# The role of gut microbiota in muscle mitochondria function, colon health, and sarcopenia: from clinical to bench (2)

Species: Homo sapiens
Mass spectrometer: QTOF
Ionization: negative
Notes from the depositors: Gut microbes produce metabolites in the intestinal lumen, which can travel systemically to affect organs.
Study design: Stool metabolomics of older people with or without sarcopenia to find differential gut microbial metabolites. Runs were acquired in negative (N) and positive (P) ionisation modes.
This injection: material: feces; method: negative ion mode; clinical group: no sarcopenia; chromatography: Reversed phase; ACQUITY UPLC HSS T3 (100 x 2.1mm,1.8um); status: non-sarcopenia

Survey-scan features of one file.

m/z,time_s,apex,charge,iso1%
61.989,41,2.3e3,-,-
116.973,41,1.4e3,-,-
145.098,41,4.3e3,-,-
143.991,41,3.3e3,-,-
227.101,41,1.8e3,-,-
211.070,41,1.7e3,-,-
141.017,42,7.0e4,1,3
156.991,42,3.6e4,1,4
59.015,42,1.9e4,-,-
434.947,42,4.7e3,-,-
336.971,42,4.6e3,-,-
418.973,42,3.3e3,-,-
352.945,42,3.3e3,-,-
320.996,42,3.0e3,-,-
238.993,42,2.8e3,-,-
223.020,42,2.3e3,-,-
450.921,42,2.1e3,-,-
532.924,42,1.9e3,-,-
516.950,42,1.8e3,-,-
243.075,42,1.5e3,-,-
614.926,42,1.3e3,-,-
159.966,42,1.7e3,-,-
227.044,42,1.3e3,-,-
129.067,43,5.1e3,-,-
412.875,43,1.3e3,-,-
178.973,43,3.6e3,-,-
259.021,44,4.7e3,-,-
273.038,44,2.7e3,-,-
79.958,44,2.4e3,-,-
98.957,44,1.6e3,-,-
78.960,44,4.0e5,-,-
96.970,44,3.3e5,-,-
132.031,44,2.0e4,1,4
232.902,44,1.8e4,-,-
194.947,44,1.4e4,-,-
216.928,44,7.6e3,-,-
176.936,44,6.1e3,-,-
330.879,44,5.1e3,-,-
368.834,44,4.9e3,-,-
466.810,44,3.9e3,-,-
